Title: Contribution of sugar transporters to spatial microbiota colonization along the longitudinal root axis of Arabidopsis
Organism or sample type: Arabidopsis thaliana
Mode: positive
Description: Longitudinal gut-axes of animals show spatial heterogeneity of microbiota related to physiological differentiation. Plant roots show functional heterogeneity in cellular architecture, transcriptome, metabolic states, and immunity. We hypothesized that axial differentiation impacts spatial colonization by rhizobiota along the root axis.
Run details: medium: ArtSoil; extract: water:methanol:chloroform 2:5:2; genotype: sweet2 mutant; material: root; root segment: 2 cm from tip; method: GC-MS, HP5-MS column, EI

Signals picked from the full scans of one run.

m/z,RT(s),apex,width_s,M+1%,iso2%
111.1,594,2.9e3,2,-,-
82.0,594,2.8e3,2,-,-
98.1,595,1.0e4,2,-,-
83.1,595,9.1e3,2,-,-
141.1,595,7.9e3,2,-,-
154.1,595,4.5e3,2,-,-
169.2,595,2.9e3,1,-,-
67.0,595,2.7e3,2,-,-
171.0,595,2.5e3,4,-,-
228.1,595,6.4e3,2,27,-
157.0,595,3.8e3,2,-,-
89.0,595,3.7e3,2,-,-
96.0,595,2.6e3,2,-,-
173.0,595,1.7e3,2,-,-
142.0,596,3.5e3,2,-,-
268.0,596,1.7e3,2,-,-
174.1,597,2.2e3,1,-,-
228.1,598,1.7e3,2,-,-
181.1,599,3.5e3,1,20,-
156.0,599,3.0e3,2,-,-
153.1,599,2.5e3,2,-,-
238.0,599,1.7e3,2,-,-
283.1,599,6.3e3,2,27,13
337.1,599,4.1e3,1,23,-
191.1,599,4.0e3,2,20,23
205.0,599,1.9e3,2,-,-
186.0,599,1.8e3,2,-,-
444.1,599,1.7e3,1,-,-
281.0,600,1.2e4,2,27,-
355.0,600,6.7e3,2,-,-
267.0,600,6.4e3,2,-,-
261.1,600,4.6e3,1,26,20
443.1,600,3.3e3,2,-,-
158.0,600,3.2e3,2,-,-
356.0,600,2.8e3,2,-,-
267.9,600,2.2e3,2,-,-
157.0,600,2.0e3,2,-,-
357.0,600,1.8e3,1,32,12
204.0,600,1.8e3,2,-,-
233.0,600,1.6e3,1,17,20
239.0,600,3.3e3,2,25,-
254.0,600,2.7e3,2,30,18
97.0,600,2.9e3,6,-,-
72.0,602,1.1e4,2,-,-
114.1,602,6.5e3,2,-,-
128.1,602,5.5e3,2,-,-
185.0,602,2.3e3,2,-,-
95.0,602,2.1e3,2,-,-
145.1,602,1.2e4,2,-,-
111.1,602,4.9e3,2,-,-
303.1,602,2.4e3,2,24,-
219.1,602,2.2e3,2,-,-
169.0,602,1.6e3,3,-,-
213.0,603,2.0e3,2,24,-
243.0,603,2.1e3,1,-,-
174.0,603,1.6e3,2,-,-
283.1,603,1.7e3,2,-,-
181.1,603,2.4e3,1,-,-
224.0,603,1.8e3,2,26,13
139.0,604,3.1e3,2,-,-
337.1,604,2.0e3,1,27,-
156.0,604,1.6e3,2,-,-
102.0,604,2.6e3,2,-,-
220.1,604,1.1e4,2,26,12
154.1,604,2.2e3,2,-,-
275.1,604,1.6e3,2,-,-
159.1,605,3.6e3,2,-,-
83.1,605,2.2e3,2,-,-
129.0,605,6.8e3,2,-,-
143.1,605,5.7e3,2,-,-
141.0,605,4.1e3,2,-,-
103.9,605,1.5e3,2,-,-
143.1,608,3.7e3,2,-,-
159.0,608,1.9e3,2,-,-
141.0,608,2.2e3,2,-,-
103.1,609,7.7e3,2,-,-
129.0,609,2.1e3,3,-,-
88.0,609,1.6e3,2,-,-
219.1,609,4.7e3,2,-,-
229.0,609,2.0e3,1,-,-
220.1,609,1.7e3,2,-,-
85.0,609,3.5e3,4,-,-
99.0,609,1.7e3,3,-,-
114.1,610,6.0e3,1,-,-
373.1,612,9.5e3,2,29,23
140.0,612,1.7e3,2,-,-
129.0,613,2.6e3,2,-,-
119.0,613,1.6e3,3,-,-
185.1,613,2.0e3,3,-,-
220.0,613,2.1e3,1,-,-
128.0,613,2.0e3,3,-,-
117.0,613,1.3e4,1,-,-
116.1,613,1.2e4,2,-,-
234.0,613,3.6e3,2,24,12
100.0,613,3.0e3,3,-,-
144.0,613,2.7e3,2,-,-
202.0,613,2.6e3,1,-,-
159.0,613,2.3e3,1,-,-
262.0,613,1.6e3,2,27,-
245.1,613,6.4e3,2,22,10
125.0,614,2.0e3,2,-,-
102.1,615,4.4e3,2,-,-
218.0,615,2.9e3,1,23,-
228.0,616,3.7e3,2,16,-
217.0,616,1.8e3,2,-,-
189.0,617,2.0e3,2,-,-
174.1,617,4.1e3,2,-,-
248.1,617,3.8e3,2,-,-
257.0,619,1.7e3,2,30,29
185.0,620,2.9e3,2,-,-
129.0,620,2.5e3,2,-,-
142.0,622,2.1e3,2,-,-
159.0,623,2.4e3,2,-,-
129.1,623,3.5e3,2,-,-
185.1,623,2.2e3,2,-,-
218.1,624,5.0e3,1,24,15
205.0,624,1.9e3,2,24,-
201.0,624,1.8e3,2,23,13
257.0,626,4.9e3,2,-,-
142.0,627,4.4e3,2,-,-
258.0,628,1.8e3,2,-,-
156.0,630,2.2e3,2,-,-
132.0,631,3.7e3,2,-,-
117.0,631,7.4e3,3,-,-
229.1,631,7.2e3,2,24,13
129.0,631,2.7e3,2,-,-
185.0,631,1.7e3,2,-,-
145.0,631,1.6e3,2,-,-
218.1,632,4.5e3,2,23,11
128.0,632,2.1e3,3,-,-
142.0,632,3.8e3,2,-,-
71.1,633,6.5e3,3,-,-
85.1,633,5.2e3,3,-,-
99.0,634,2.5e3,3,-,-
113.0,634,2.1e3,3,-,-
169.1,634,1.6e3,2,-,-
116.0,634,1.5e3,3,-,-
224.0,634,1.0e4,2,15,-
283.1,634,6.6e3,1,32,15
70.0,634,3.0e3,6,-,-
337.1,634,3.7e3,2,24,14
352.1,634,3.0e3,1,29,11
82.0,634,1.9e3,2,-,-
84.1,634,1.7e3,4,-,-
195.0,634,1.7e3,1,24,-
171.0,634,1.6e3,2,-,-
129.0,635,7.0e3,2,-,-
157.0,635,5.5e3,2,-,-
111.0,635,2.3e3,2,-,-
83.0,635,2.1e3,3,-,-
253.0,636,1.6e3,5,-,-
252.0,636,5.1e3,2,-,-
211.0,636,1.7e3,2,-,-
98.0,636,1.6e3,3,-,-
209.0,636,2.2e3,2,-,-
207.0,637,3.9e3,3,-,-
97.0,638,2.6e3,2,-,-
187.0,638,1.7e3,2,-,-
350.1,638,4.8e3,1,-,-
351.1,638,1.9e3,2,-,-
141.0,642,1.8e3,2,-,-
255.0,643,7.1e3,2,27,22
139.0,647,2.6e3,2,-,-
229.1,647,2.4e3,2,-,-
253.0,647,8.3e3,1,21,13
243.0,647,4.3e3,2,24,16
227.0,647,4.1e3,2,19,-
136.0,647,2.3e3,2,-,-
269.0,647,2.3e3,1,30,-
237.0,647,1.7e3,2,-,-
193.0,647,1.7e3,2,-,-
179.0,648,8.6e3,2,20,17
225.0,648,3.5e3,1,27,-
142.0,649,6.2e3,1,-,-
337.1,649,2.2e3,2,36,12
206.0,649,5.1e3,2,-,-
283.1,650,3.1e3,2,29,18
352.1,650,2.4e3,2,29,-
100.0,650,2.2e3,2,-,-
188.1,652,2.5e3,2,-,-
97.0,652,2.4e3,3,-,-
207.0,653,7.9e3,4,-,-
325.0,653,7.5e3,2,35,-
383.0,653,6.0e3,2,39,-
401.0,653,5.0e3,2,28,13
385.0,653,4.2e3,2,-,-
248.9,653,2.9e3,2,-,-
505.1,654,1.1e4,2,36,15
223.0,654,3.2e3,4,-,-
250.9,654,2.3e3,2,-,-
386.0,654,1.9e3,2,-,-
285.0,654,1.7e3,2,21,-
487.0,654,1.6e3,2,-,-
199.0,654,1.8e3,5,-,-
271.1,654,7.0e3,1,26,11
200.0,654,1.8e3,2,-,-
85.1,655,9.4e3,3,-,-
113.1,655,3.5e3,3,-,-
98.0,655,3.2e3,2,-,-
71.1,655,1.2e4,3,-,-
99.0,655,6.4e3,3,-,-
70.0,655,4.0e3,3,-,-
116.1,655,6.8e3,2,-,-
260.0,655,3.7e3,2,25,-
151.0,655,3.7e3,2,-,-
350.1,655,2.6e3,2,33,17
159.0,655,1.7e3,2,-,-
305.1,656,1.0e4,2,-,-
129.0,656,7.4e3,2,-,-
203.0,656,6.8e3,2,-,-
135.0,656,6.7e3,2,17,-
132.0,656,4.9e3,2,-,-
115.0,656,4.8e3,2,-,-
163.0,656,3.5e3,2,21,-
61.0,656,3.3e3,2,-,-
291.1,656,2.7e3,2,24,-
103.9,656,1.8e3,2,-,-
208.0,656,1.8e3,4,-,-
204.0,656,4.2e3,2,-,-
205.0,656,3.3e3,2,-,-
105.0,656,2.7e3,3,-,-
155.0,656,2.3e3,3,-,-
157.0,656,1.9e3,3,-,-
141.0,656,1.7e3,4,-,-
84.0,657,5.0e3,3,-,-
209.0,657,1.9e3,3,21,-
136.9,657,1.6e3,2,18,-
243.0,658,2.6e3,2,-,-
109.0,659,2.5e3,2,-,-
97.1,660,6.3e3,3,-,-
99.1,660,5.8e3,3,-,-
123.1,660,3.6e3,2,-,-
81.0,660,2.6e3,3,-,-
95.0,660,2.0e3,2,-,-
179.1,660,1.7e3,2,-,-
83.0,660,2.1e3,4,-,-
174.1,661,1.4e4,2,-,-
200.1,661,2.0e3,2,-,-
86.0,661,2.6e3,4,-,-
176.0,661,1.6e3,2,-,-
175.1,661,3.3e3,4,-,-
102.0,661,2.1e3,3,-,-
101.0,662,6.4e3,2,-,-
128.0,662,5.3e3,2,-,-
146.0,662,4.2e3,3,-,-
145.0,662,2.0e3,2,-,-
103.0,662,8.6e3,2,13,-
243.1,662,7.9e3,2,25,15
115.1,662,7.7e3,2,-,-
161.1,662,7.3e3,2,-,-
100.0,662,6.4e3,2,-,-
88.0,662,2.8e3,2,-,-
111.0,662,2.8e3,2,-,-
172.0,662,1.7e3,2,-,-
162.0,662,1.6e3,2,-,-
191.0,662,2.4e3,2,-,-
141.0,662,2.0e3,2,-,-
227.1,663,1.9e3,3,-,-
221.0,664,3.3e3,2,-,-
340.9,664,1.6e3,2,-,-
128.0,666,3.2e3,2,-,-
81.0,666,2.8e3,2,-,-
96.1,667,9.3e3,2,-,-
141.1,667,9.0e3,2,-,-
132.0,667,8.2e3,2,-,-
113.1,667,7.9e3,2,-,-
72.1,667,7.5e3,2,-,-
214.1,667,6.8e3,2,-,-
173.0,667,6.6e3,2,-,-
185.0,667,3.6e3,2,-,-
61.0,667,3.2e3,2,-,-
82.1,667,2.7e3,2,-,-
172.0,667,2.6e3,2,-,-
89.0,667,2.5e3,2,-,-
228.1,667,2.1e3,2,-,-
229.1,667,1.3e4,2,21,-
109.1,667,1.1e4,2,-,-
201.1,667,6.9e3,2,20,-
121.1,667,6.4e3,2,11,19
71.1,667,5.7e3,2,-,-
70.1,667,5.4e3,2,-,-
95.0,667,5.2e3,2,-,-
87.1,667,4.9e3,2,-,-
116.0,667,4.1e3,2,-,-
115.0,667,3.7e3,2,-,-
137.1,667,3.3e3,2,-,-
66.9,667,2.9e3,3,-,-
101.0,667,2.8e3,2,-,-
93.0,667,2.7e3,2,-,-
227.1,667,2.5e3,2,-,-
171.0,667,2.2e3,2,-,-
199.0,667,2.0e3,3,-,-
142.1,667,1.8e3,4,-,-
208.0,667,3.4e3,2,-,-
191.0,668,1.1e4,2,23,13
244.1,668,2.5e3,2,-,-
174.0,669,2.9e3,2,-,-
369.1,669,2.5e3,2,29,-
267.0,669,2.1e3,2,-,-
349.1,670,2.4e3,2,26,-
205.0,670,1.6e3,3,-,-
221.0,671,2.7e3,3,26,-
114.0,672,2.7e3,2,-,-
176.0,674,1.3e4,2,17,10
128.0,674,5.2e3,2,-,-
348.1,674,3.4e3,1,-,-
317.1,674,2.0e3,2,-,-
208.0,674,1.9e3,2,-,-
116.0,674,3.3e3,3,-,-
189.1,675,8.3e3,2,-,-
163.0,675,6.6e3,2,-,-
190.1,675,5.2e3,2,-,-
244.0,675,4.7e3,2,-,-
221.1,675,3.7e3,2,-,-
160.0,675,3.7e3,2,-,-
144.0,675,2.7e3,2,-,-
206.0,675,1.5e3,2,-,-
306.1,675,1.4e4,2,33,14
216.1,675,1.3e4,2,-,-
334.1,675,9.0e3,2,33,17
292.1,675,8.2e3,2,32,13
142.0,675,6.9e3,2,-,-
70.0,675,6.1e3,3,-,-
349.1,675,5.6e3,2,28,17
132.0,675,5.3e3,3,-,-
172.0,675,5.2e3,2,-,-
115.0,675,4.9e3,3,-,-
245.0,675,4.9e3,2,-,-
143.0,675,3.9e3,2,-,-
205.0,675,3.2e3,2,-,-
191.0,675,2.6e3,2,-,-
98.0,675,2.3e3,4,-,-
246.0,675,2.0e3,2,-,-
164.0,675,1.6e3,1,-,-
99.0,675,2.8e3,4,-,-
173.0,675,1.8e3,2,-,-
262.0,675,1.6e3,2,-,-
129.0,675,3.7e3,5,-,-
93.3,676,2.2e3,1,-,-
121.5,676,1.1e4,2,-,-
214.0,676,4.5e3,2,-,-
228.1,676,3.7e3,2,-,-
112.0,676,3.7e3,2,-,-
273.1,676,3.6e3,2,-,-
215.0,676,1.7e3,3,-,-
72.1,676,9.6e3,3,-,-
140.0,676,8.9e3,2,-,-
154.0,676,4.8e3,2,-,-
170.0,676,2.0e3,3,-,-
107.9,676,2.0e3,3,-,-
86.0,676,4.2e3,3,-,-
67.0,676,3.3e3,3,-,-
141.0,676,3.0e3,2,-,-
93.8,676,2.9e3,2,-,-
113.0,676,2.9e3,3,-,-
61.0,677,7.0e3,2,-,-
171.1,677,3.9e3,2,-,-
83.0,677,3.0e3,3,-,-
283.1,677,2.6e3,2,27,17
96.1,677,6.9e3,2,-,-
237.1,677,3.8e3,1,-,-
97.0,677,2.7e3,3,-,-
82.0,677,2.6e3,2,-,-
124.0,677,2.0e3,2,-,-
222.0,677,1.6e3,2,-,-
186.0,677,4.5e3,2,22,-
248.1,677,1.9e3,1,28,11
254.1,677,1.6e3,2,-,-
276.1,677,5.2e3,1,24,9
224.0,677,1.6e3,2,-,-
297.1,677,1.9e3,2,33,-
198.1,677,1.7e3,2,-,-
355.0,679,1.7e3,2,26,-
247.1,679,2.8e3,2,-,-
100.0,680,7.0e3,2,-,-
216.0,680,6.5e3,2,-,-
142.0,680,4.9e3,2,-,-
144.2,680,2.6e3,2,-,-
214.1,680,2.0e3,2,-,-
68.0,680,1.6e3,2,-,-
86.0,680,8.8e3,2,-,-
246.1,680,6.8e3,2,-,-
143.0,680,6.0e3,2,-,-
172.0,680,5.2e3,2,-,-
144.9,680,2.0e3,2,-,-
85.1,680,4.7e3,5,-,-
71.1,681,5.5e3,3,-,-
299.0,682,3.5e3,2,24,13
145.0,683,1.8e3,2,-,-
211.0,683,1.6e3,3,-,-
144.0,683,3.6e3,2,-,-
201.1,683,3.0e3,2,-,-
115.1,683,1.1e4,2,-,-
216.1,683,8.1e3,2,-,-
96.1,683,3.7e3,2,-,-
129.0,683,3.5e3,2,-,-
185.0,683,2.2e3,2,-,-
140.0,683,2.0e3,2,-,-
252.0,683,1.9e3,2,-,-
213.1,683,1.5e4,2,20,-
